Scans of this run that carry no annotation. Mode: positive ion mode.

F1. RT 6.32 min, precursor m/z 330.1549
masses = [186.155,312.256,311.314,313.325,258.067,297.239,145.140,233.223,251.026,242.127,293.360,230.094,294.295,202.144,198.216,150.054,303.272,205.167,227.093,298.148,228.105,238.259,280.249,120.892,196.080,254.182,288.693,97.114];
heights = [100.00,78.12,70.36,54.20,22.86,21.85,18.88,17.21,15.41,15.26,14.34,12.99,12.62,11.94,10.24,8.54,7.82,7.19,7.17,7.02,6.36,6.10,5.86,5.60,5.17,4.99,4.86,4.75];

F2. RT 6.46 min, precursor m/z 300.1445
masses = [282.296,283.313,240.214,283.957,254.230,170.208,105.112,158.168,122.961,269.217,213.865,106.061,111.077,268.225,256.121,80.037,83.016,190.191,255.241,270.140];
heights = [100.00,42.80,15.09,11.73,11.30,10.64,6.34,5.90,5.89,5.17,4.37,4.35,3.44,3.15,3.04,2.67,2.21,2.13,1.83,1.57];

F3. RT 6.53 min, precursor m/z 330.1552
masses = [330.156,186.058,145.105,258.098,268.264];
heights = [100.00,6.45,3.99,0.92,0.55];

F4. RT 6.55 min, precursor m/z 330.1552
masses = [268.313,312.390,186.182,313.286,270.329,258.187,274.229,187.187,286.241,294.974,73.076,214.056,272.129,264.191,161.156,303.228,178.082,229.291,195.182,248.206,174.187,294.066,233.253,259.288,183.004,293.256,225.159,175.099];
heights = [100.00,92.72,33.20,31.03,18.08,14.32,10.55,9.63,9.01,8.26,7.98,7.87,6.86,5.81,5.72,5.38,5.29,5.13,4.59,4.17,4.14,4.00,3.53,3.35,3.32,3.30,3.16,3.08];

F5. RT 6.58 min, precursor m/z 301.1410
masses = [301.143,223.112,106.065,165.978,245.078];
heights = [100.00,2.19,1.32,1.21,0.98];

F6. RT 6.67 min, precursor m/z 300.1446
masses = [282.254,283.034,244.286,81.083,240.072,268.259,157.143,70.019,273.334,159.154,254.832,199.043,258.126,245.198,264.207,194.136,242.999,88.106,172.222,254.130,283.808,100.040,288.280];
heights = [100.00,35.16,13.38,10.44,10.00,9.66,9.28,9.00,7.14,6.04,5.96,5.56,5.41,4.63,4.62,3.57,3.48,2.89,2.79,2.33,2.13,1.97,1.96];

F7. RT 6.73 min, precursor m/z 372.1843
masses = [372.184,354.338,186.058,324.326];
heights = [100.00,1.39,1.33,0.60];

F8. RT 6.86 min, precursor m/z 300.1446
masses = [282.331,283.331,254.318,268.245,264.297,222.207,230.158,284.192,172.107,242.195,273.313,240.092,185.183,197.100,239.102,255.290,169.184,88.100,112.099,109.050];
heights = [100.00,43.41,24.65,20.47,13.92,11.61,10.24,8.57,7.92,7.08,6.62,4.75,4.68,4.34,4.26,3.80,2.29,2.23,1.77,1.71];

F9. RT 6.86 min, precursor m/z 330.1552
masses = [330.156,186.058,145.105,258.098];
heights = [100.00,6.75,4.10,0.80];

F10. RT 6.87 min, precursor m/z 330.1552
masses = [312.326,270.247,186.160,187.190,145.164,313.314,311.365,285.314,188.143,284.313,97.125,258.130,315.293,307.150,267.283,207.205,256.297,234.247,73.081,88.114,106.089,203.168,272.206,253.223,288.961,153.086,119.041,210.175];
heights = [100.00,53.47,50.59,47.46,29.39,28.96,27.49,15.34,11.85,10.80,10.53,9.67,9.56,9.06,9.05,8.20,7.99,7.42,7.01,6.84,6.84,5.90,5.60,5.52,5.24,5.10,5.02,4.97];

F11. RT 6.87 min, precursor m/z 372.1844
masses = [372.184,354.338,186.058,324.327];
heights = [100.00,1.60,1.27,0.81];

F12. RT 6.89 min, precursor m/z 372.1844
masses = [354.352,355.313,312.309,336.231,260.187,314.297,327.332,353.305,283.188,255.235,231.116,356.166,268.307,269.308,242.217,266.208,298.372,186.076,284.157,228.132,330.365,340.394,256.751,315.251,229.126,326.402,130.065,200.175];
heights = [100.00,32.42,28.64,14.38,11.68,9.32,9.30,8.91,8.47,6.15,5.98,5.72,5.64,5.58,5.57,4.97,4.64,4.57,4.29,4.21,4.20,4.06,3.96,3.39,3.23,2.90,2.89,2.73];

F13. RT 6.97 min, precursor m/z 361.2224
masses = [129.018,185.081,249.024,231.014,119.084,324.366,348.686,130.922,165.913,274.223,246.940,273.901,142.977,93.078];
heights = [100.00,63.92,25.22,8.73,8.49,8.43,7.89,7.54,7.15,7.15,7.09,6.96,5.76,5.36];

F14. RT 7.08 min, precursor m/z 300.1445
masses = [282.265,283.186,268.201,255.309,273.316,254.285,159.136,240.289,258.277,272.195,242.111,227.278,244.282,226.147,168.186,229.236,106.018,152.170,198.884,265.263,214.223];
heights = [100.00,32.15,16.46,16.30,16.03,14.20,13.84,9.46,4.08,3.88,3.60,3.32,3.14,3.05,2.86,2.36,2.09,1.92,1.90,1.55,1.48];

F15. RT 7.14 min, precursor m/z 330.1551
masses = [330.156,186.058,145.105,258.098];
heights = [100.00,6.51,3.58,0.77];

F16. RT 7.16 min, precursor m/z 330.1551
masses = [312.316,186.158,270.183,313.324,210.086,145.093,188.224,258.183,199.202,294.129,271.108,285.350,284.136,247.754,95.021,293.257,148.087,246.166,97.044,130.130,83.019,256.290,288.865,218.161,283.260,238.955,213.180,245.014];
heights = [100.00,94.28,45.14,27.34,14.84,13.44,11.82,11.35,11.32,11.01,10.07,9.86,9.38,8.96,8.96,7.49,7.48,7.16,7.10,7.02,6.97,6.15,5.62,5.37,5.23,5.10,4.95,4.77];

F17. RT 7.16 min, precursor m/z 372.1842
masses = [372.184,324.326,354.337,186.058,122.081,283.262];
heights = [100.00,2.34,2.26,1.30,0.73,0.54];

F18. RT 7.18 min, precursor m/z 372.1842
masses = [354.402,355.314,283.343,229.198,335.202,327.162,268.309,356.203,255.142,186.071,337.256,259.298,228.162,285.334,274.159,280.216,159.137,260.042,328.692,178.123,204.030,314.336,173.073,330.358,312.349,254.204,284.307,315.128];
heights = [100.00,15.98,11.89,4.83,4.19,3.77,3.76,3.55,2.51,2.34,2.18,2.17,2.12,1.99,1.97,1.86,1.81,1.79,1.78,1.77,1.75,1.71,1.66,1.65,1.64,1.51,1.50,1.41];

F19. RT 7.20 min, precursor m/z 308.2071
masses = [176.044,218.079,171.101,129.039,102.022,290.197,144.055,143.092,159.034,280.263,205.189,189.112,278.213,231.292,291.269];
heights = [100.00,79.44,63.09,44.51,12.33,8.11,4.57,2.22,1.99,1.63,1.60,1.58,1.34,1.07,1.01];

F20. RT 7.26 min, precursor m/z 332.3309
masses = [240.236,91.050,278.304,272.254,296.260,220.231,171.151,188.239,92.005,270.239,219.172,315.218,161.036,149.070,243.781,74.059,253.111,290.866,136.067,202.120,81.037];
heights = [100.00,21.93,3.71,2.78,2.55,2.06,1.89,1.75,1.70,1.63,1.63,1.63,1.59,1.47,1.39,1.30,1.18,1.17,1.16,1.12,1.03];

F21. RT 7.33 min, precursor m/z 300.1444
masses = [282.274,283.190,292.123,258.267,281.293,200.104,244.036,254.198,106.104,81.019,230.277,184.094,265.276,243.281,240.169,212.197,263.970,216.238,223.251];
heights = [100.00,14.93,9.62,6.26,5.08,4.85,4.64,4.22,3.93,2.92,2.91,2.89,2.78,2.66,2.37,2.20,1.90,1.85,1.26];

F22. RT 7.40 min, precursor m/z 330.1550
masses = [330.156,186.058,145.105,258.098];
heights = [100.00,6.37,4.62,0.82];

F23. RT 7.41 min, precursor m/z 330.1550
masses = [312.373,186.138,270.293,313.364,258.163,269.298,105.995,254.729,188.214,169.071,193.227,187.131,215.093,88.070,131.121,111.121,294.331,301.362,284.303,208.167,283.306,277.315,242.205,315.312,298.294,252.178,307.082,189.925];
heights = [100.00,76.17,58.01,36.11,25.46,19.20,14.18,13.02,12.87,12.84,12.48,11.26,10.28,10.26,9.97,9.55,8.69,8.58,8.49,8.17,8.12,7.14,6.92,6.92,6.55,6.05,5.87,5.85];

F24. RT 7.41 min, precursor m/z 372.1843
masses = [372.184,324.327,354.338,186.058,122.081,283.263];
heights = [100.00,2.65,2.55,0.97,0.87,0.81];

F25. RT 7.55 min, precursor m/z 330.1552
masses = [330.156,186.058,145.105,258.099];
heights = [100.00,6.38,3.85,0.61];

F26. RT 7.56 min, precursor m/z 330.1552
masses = [312.351,186.133,313.291,145.159,200.995,292.042,257.879,171.064,131.126,256.321,164.164,273.204,215.020,242.277,203.201,285.354,157.134,210.113,217.200,139.150,301.341,271.135,205.198,307.109,288.957,123.100,197.167];
heights = [100.00,79.39,38.06,16.87,15.64,9.39,9.20,7.11,7.09,7.07,6.73,5.95,5.73,5.30,5.01,4.18,3.86,3.70,3.44,3.00,2.85,2.19,2.14,2.11,1.90,1.89,1.58];

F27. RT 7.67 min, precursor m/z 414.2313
masses = [397.324,396.463,301.207,405.831,357.372,271.013,354.397,326.984,398.238,302.163,148.033,345.056,286.251,369.317];
heights = [100.00,14.11,4.36,3.35,2.72,2.45,2.05,2.01,1.94,1.82,1.57,1.33,1.19,1.00];

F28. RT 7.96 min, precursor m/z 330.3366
masses = [330.337,186.058,145.105];
heights = [100.00,3.60,2.26];

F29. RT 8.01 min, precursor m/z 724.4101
masses = [707.539,706.521,637.506,638.476,688.269,666.372,662.358,663.606,696.025,636.755,604.513,544.610,608.228,626.695,667.082,686.244,498.361,605.920,515.611,633.036,592.486,539.361,541.614,678.492,639.282,612.871,501.446,609.046];
heights = [100.00,82.86,70.51,42.80,37.92,33.50,11.79,11.49,7.81,7.43,6.95,6.40,5.69,5.01,4.98,4.97,4.94,4.63,4.60,4.46,4.45,4.17,3.93,3.87,3.77,3.63,3.62,3.49];

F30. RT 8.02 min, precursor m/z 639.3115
masses = [582.367,583.276,581.479,526.286,584.233,527.274,525.296];
heights = [100.00,69.34,16.97,3.68,2.54,2.41,1.01];

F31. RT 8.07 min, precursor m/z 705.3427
masses = [646.425,645.545,687.718,673.514,688.678,647.432,674.522,669.340,519.786,587.527,661.575,679.629,585.967,693.855,618.544,505.759,575.405,395.093,667.370,377.326,686.833,165.141,644.320,600.448,601.951,630.445,589.082,557.942];
heights = [100.00,44.56,42.48,31.76,20.59,20.19,19.93,17.07,14.65,14.34,13.67,13.42,11.86,10.21,9.91,9.56,9.53,8.30,8.23,8.16,7.68,7.57,7.15,6.87,6.75,6.71,6.26,6.17];

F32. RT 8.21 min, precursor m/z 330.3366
masses = [312.330,186.071,313.195,285.148,253.921,295.280,258.163,143.068,271.894,270.323,286.173,287.203,102.995,245.136,187.075,73.080,256.169,294.213,134.085,146.098,238.207,283.244,288.840,255.094,259.138,269.299,288.169,170.992];
heights = [100.00,81.99,22.15,19.29,17.21,16.75,15.02,14.35,13.98,13.40,13.26,13.15,8.57,8.22,7.58,7.56,7.36,6.68,6.58,6.28,4.86,4.51,3.88,3.17,3.17,3.04,2.90,2.66];

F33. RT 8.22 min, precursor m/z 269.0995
masses = [251.247,252.217,137.033,237.259,209.166,226.023,182.201,139.164,194.248,135.086,101.091,129.112,189.143,199.244,91.105,171.150,187.198,208.257];
heights = [100.00,14.23,5.55,5.53,4.89,3.14,2.89,2.73,2.62,2.42,2.37,2.36,1.95,1.92,1.61,1.48,1.36,1.26];

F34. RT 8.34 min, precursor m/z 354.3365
masses = [336.335,337.361,295.255,175.170,318.202,103.047,313.293,220.210,296.230,312.320,173.154,309.334,319.396,267.114,322.294,296.951,277.170,308.301,184.108,151.160,172.074,310.121,222.198,252.278,97.086,283.214,111.119,178.200];
heights = [100.00,43.50,14.52,10.76,10.15,7.61,7.51,6.66,6.01,5.68,5.54,5.09,4.76,4.56,4.37,4.18,3.99,3.74,3.47,3.44,3.13,3.07,2.96,2.92,2.26,2.13,2.08,2.03];

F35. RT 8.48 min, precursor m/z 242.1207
masses = [224.158,225.138,182.052,207.207,203.828,196.174,200.132,81.993,185.185,215.093,225.818,155.026,164.985,103.092,183.180,106.049,150.093,138.068,166.151,80.982,160.157,149.086];
heights = [100.00,94.34,37.65,14.93,14.49,11.75,9.53,6.68,6.63,6.35,6.19,5.82,4.12,3.90,3.58,3.52,3.27,2.94,2.89,2.75,1.91,1.86];

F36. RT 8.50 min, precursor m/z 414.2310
masses = [397.326,396.423,357.241,301.243,354.426,356.293,355.312,398.234,405.993,395.370,302.270,255.249,286.102,326.841,245.969,312.303,256.197,373.313,343.872,384.468,340.371,283.219,271.339,273.860,370.359,316.288];
heights = [100.00,21.73,8.91,5.88,5.41,5.30,5.02,4.60,4.00,3.74,3.48,3.07,3.02,2.51,2.12,1.72,1.46,1.43,1.43,1.41,1.39,1.38,1.35,1.19,1.15,1.09];

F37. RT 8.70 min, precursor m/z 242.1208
masses = [224.171,225.181,182.208,207.217,200.111,214.185,225.908,205.769,196.159,183.084,174.127,184.037,122.046,111.088,154.140,156.154,136.084,113.092];
heights = [100.00,64.36,36.94,23.18,21.92,14.07,11.36,9.88,7.65,5.36,5.08,4.51,4.34,3.08,2.84,2.61,2.07,1.73];

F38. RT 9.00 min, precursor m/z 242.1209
masses = [242.121,106.065];
heights = [100.00,1.03];

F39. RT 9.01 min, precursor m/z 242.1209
masses = [224.181,225.200,200.082,182.074,225.844,196.165,200.982,207.265,206.177,88.126,172.102,182.887,170.159,106.073,184.130,197.918,212.114,210.160,167.018,218.177];
heights = [100.00,78.17,21.11,14.61,8.48,8.08,6.49,6.21,6.13,4.88,4.34,3.81,3.64,3.63,3.25,1.94,1.89,1.50,1.31,1.06];

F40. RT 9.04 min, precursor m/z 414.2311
masses = [397.343,396.417,357.187,301.071,354.406,327.238,395.371,355.274,356.380,302.164,373.267,405.884,369.433,297.308,372.127,398.331,271.215,189.121,198.101,382.437,296.352,378.026,87.105,300.281,269.251,394.305,383.235,339.357];
heights = [100.00,28.81,18.20,10.53,9.84,9.83,9.34,6.77,6.20,5.69,4.72,4.66,3.68,3.65,3.61,3.28,2.77,2.56,2.40,2.31,2.03,2.02,1.94,1.80,1.66,1.57,1.48,1.40];

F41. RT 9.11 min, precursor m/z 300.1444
masses = [282.249,273.296,187.093,240.051,242.901,244.009,264.733,176.168,222.200,202.176,271.252,185.119,250.286,269.208,242.117];
heights = [100.00,13.04,5.62,4.95,3.43,2.92,2.37,1.95,1.76,1.76,1.69,1.54,1.34,1.34,1.14];

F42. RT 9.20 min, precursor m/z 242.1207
masses = [225.196,224.119,108.872,207.175,214.207,226.748,70.975,200.051,182.043,156.169,107.030,222.204,72.086,183.003,196.158,114.152,155.107,205.202,183.905,172.040,206.248,82.104,203.953,178.148];
heights = [100.00,92.19,19.68,15.95,14.98,9.94,8.95,7.96,7.86,7.06,6.96,6.60,6.02,4.76,4.60,4.56,4.42,4.21,3.15,2.86,2.40,1.88,1.26,1.20];

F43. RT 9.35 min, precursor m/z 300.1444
masses = [282.295,283.260,291.356,194.037,244.287,268.226,160.165,156.058,198.250,277.090,259.073,272.277,211.861,273.341,159.130,166.153,271.115,270.332,111.082,168.078,162.197,211.214];
heights = [100.00,46.80,14.32,8.36,6.32,6.18,6.12,5.17,5.10,4.37,4.06,3.92,3.57,3.52,2.46,2.34,2.14,1.75,1.74,1.74,1.62,1.16];

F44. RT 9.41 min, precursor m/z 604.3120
masses = [487.280,104.107,546.353,146.982,262.082,203.008,341.305];
heights = [100.00,43.29,32.18,3.05,2.66,2.19,1.69];

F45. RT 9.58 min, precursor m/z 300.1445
masses = [282.164,283.241,258.156,213.089,212.209,226.257,273.231,244.294,242.118,165.150];
heights = [100.00,34.33,14.25,9.48,8.39,7.23,6.00,5.00,2.20,1.68];

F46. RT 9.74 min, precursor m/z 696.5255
masses = [227.192,171.074,679.477,660.288,635.172,658.219,638.474,303.220,359.380,271.198,659.249,678.408,636.272,661.321,199.251,215.131,403.346];
heights = [100.00,42.65,16.81,15.04,8.94,5.34,4.06,2.94,2.80,2.41,2.33,2.26,2.14,1.72,1.39,1.21,1.08];

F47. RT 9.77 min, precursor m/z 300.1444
masses = [282.347,284.103,254.254,258.232,241.127,200.089,101.117,242.217,258.935,201.165,150.030,146.080,277.119,156.159,80.987,168.185,262.952,169.175,242.866,268.324,145.141];
heights = [100.00,12.21,11.12,10.19,9.71,6.70,5.73,4.89,4.72,4.66,4.10,3.99,3.19,3.13,2.30,2.29,1.95,1.82,1.75,1.39,1.14];

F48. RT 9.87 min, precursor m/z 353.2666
masses = [353.266,171.120,173.116,172.123,174.120];
heights = [100.00,2.61,2.14,1.82,0.67];

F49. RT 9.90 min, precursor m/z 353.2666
masses = [335.347,173.173,220.258,336.373,172.091,171.081,221.203,279.342,227.237,307.318,291.320,295.144,95.116,240.260,161.159,174.106,144.142,226.245,165.160,275.338,121.079,293.296,255.323,282.314,309.224,266.333,246.270,242.141];
heights = [100.00,52.64,32.67,32.03,30.93,30.81,18.25,17.00,10.65,9.86,9.53,8.86,7.01,6.73,6.43,5.70,5.43,5.40,5.37,5.21,5.10,4.67,4.17,4.12,4.10,4.03,4.02,3.90];

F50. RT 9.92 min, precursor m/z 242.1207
masses = [224.229,225.183,207.238,214.940,106.041,200.219,225.938,209.240,142.126,182.116,110.883,184.222,181.223,165.102,183.148,154.068,100.121,95.099,93.098];
heights = [100.00,72.41,22.09,12.48,11.98,9.81,5.91,5.23,4.66,4.45,4.37,3.78,2.24,2.11,1.91,1.54,1.31,1.21,1.16];

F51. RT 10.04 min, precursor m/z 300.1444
masses = [282.295,258.743,106.047,200.193,273.299,283.342,264.241,284.293,215.267,240.169,257.024,225.082,254.219,268.174,179.127,102.139,214.145,212.130,242.986,255.293];
heights = [100.00,14.26,10.77,10.05,8.62,8.62,7.68,7.54,6.79,5.83,5.49,5.43,5.03,4.99,4.35,4.16,3.22,2.77,2.71,1.53];

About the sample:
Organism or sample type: Homo sapiens
Instrument: LTQ Orbitrap Velos
Dose: 30 uM
Strain: Huh7 cell line
Method: positive ion mode lipidomics, LC-MS/MS
Material: cultured cells (lipid extract)
Time: 72 h
Title: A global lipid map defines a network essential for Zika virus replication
